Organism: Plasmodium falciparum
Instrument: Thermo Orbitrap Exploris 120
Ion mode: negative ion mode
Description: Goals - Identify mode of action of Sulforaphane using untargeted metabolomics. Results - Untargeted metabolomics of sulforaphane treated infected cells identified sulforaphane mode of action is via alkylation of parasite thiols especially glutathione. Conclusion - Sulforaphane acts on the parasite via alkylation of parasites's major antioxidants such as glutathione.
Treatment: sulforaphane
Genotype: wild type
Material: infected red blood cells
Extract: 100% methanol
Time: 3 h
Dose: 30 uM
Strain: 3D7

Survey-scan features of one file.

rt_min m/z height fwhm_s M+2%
0.15 214.833 5.8e4 28 -
0.18 106.944 2.6e5 4 -
0.21 731.416 7.5e4 9 -
0.21 585.204 7.5e4 11 -
0.21 205.833 6.4e4 6 -
0.46 114.936 2.6e5 10 -
0.47 106.944 1.5e5 5 -
0.47 132.868 1.1e5 4 -
0.68 114.936 2.8e5 13 -
0.81 93.021 7.2e4 55 -
0.82 114.936 2.4e5 4 -
1.26 94.981 5.0e5 32 -
1.32 114.936 2.8e5 32 -
1.32 165.041 2.2e5 8 -
1.34 94.981 5.0e5 4 -
1.39 94.981 5.4e5 12 -
1.39 116.929 4.1e5 56 -
1.42 114.936 2.4e5 9 -
1.55 165.041 2.2e5 24 -
1.60 93.020 7.9e4 47 -
1.66 77.014 6.3e4 27 -
1.68 198.954 9.3e4 99 -
1.91 114.936 2.4e5 5 -
1.92 194.906 6.3e4 64 -
1.97 94.981 6.7e5 30 -
2.09 276.932 6.5e4 46 -
2.12 94.981 6.5e5 8 -
2.12 75.278 1.5e5 46 -
2.17 76.970 7.7e4 65 -
2.20 592.347 7.1e4 108 -
2.23 732.525 6.4e4 16 -
2.24 83.058 5.0e5 4 -
2.24 85.949 2.8e5 3 -
2.24 663.426 1.5e5 8 -
2.24 677.443 1.3e5 8 -
2.26 85.725 2.7e5 4 -
2.26 342.135 6.0e4 17 -
2.27 819.519 2.6e5 13 -
2.27 88.616 8.5e4 5 -
2.27 873.460 7.9e4 10 -
2.27 772.569 7.9e4 12 -
2.29 917.641 2.2e5 11 -
2.29 125.900 1.1e5 27 -
2.29 399.188 9.2e4 8 -
2.29 295.182 6.7e4 17 -
2.30 86.061 3.3e5 12 -
2.30 757.503 3.1e5 12 -
2.30 85.501 2.9e5 11 -
2.30 666.060 2.9e5 14 -
2.30 88.392 2.2e5 10 -
2.30 847.444 1.9e5 8 -
2.30 82.946 1.8e5 11 -
2.30 319.231 1.6e5 27 -
2.30 781.505 1.5e5 9 -
2.30 493.336 1.3e5 11 -
2.30 85.613 1.0e5 10 -
2.30 765.472 1.0e5 13 -
2.30 620.472 9.4e4 8 -
2.30 307.166 7.7e4 9 -
2.30 386.182 7.2e4 6 -
2.30 691.458 6.5e4 8 -
2.30 88.168 6.3e4 6 -
2.32 85.725 4.7e5 9 -
2.32 82.834 4.5e5 11 -
2.32 800.554 3.1e5 11 -
2.32 820.521 1.6e5 11 -
2.32 731.487 1.3e5 11 -
2.32 85.277 1.0e5 9 -
2.32 479.320 1.0e5 8 -
2.32 82.611 9.3e4 11 -
2.32 88.503 8.9e4 9 -
2.32 845.428 8.7e4 6 -
2.32 451.308 7.5e4 41 -
2.32 279.191 7.0e4 10 -
2.32 92.950 6.0e4 6 -
2.33 761.535 6.4e5 12 15
2.33 489.278 3.7e5 11 -
2.33 791.488 2.1e5 11 -
2.33 85.837 1.9e5 11 -
2.33 721.503 1.3e5 12 -
2.33 187.098 1.2e5 24 -
2.33 850.555 1.1e5 25 -
2.33 475.265 8.1e4 5 -
2.33 125.899 7.9e4 10 -
2.33 325.156 6.3e4 13 -
2.33 233.155 6.0e4 12 -
2.35 514.334 6.4e5 11 -
2.35 473.283 5.9e5 11 -
2.35 83.170 4.4e5 11 -
2.35 596.472 2.8e5 11 -
2.35 86.173 2.1e5 24 -
2.35 622.488 2.0e5 10 -
2.35 455.280 1.8e5 16 -
2.35 783.521 1.6e5 11 -
2.35 778.560 1.3e5 16 -
2.35 418.270 1.2e5 16 -
2.35 741.472 1.2e5 8 -
2.35 389.270 1.2e5 15 -
2.35 427.285 1.0e5 14 -
2.35 848.447 1.0e5 6 -
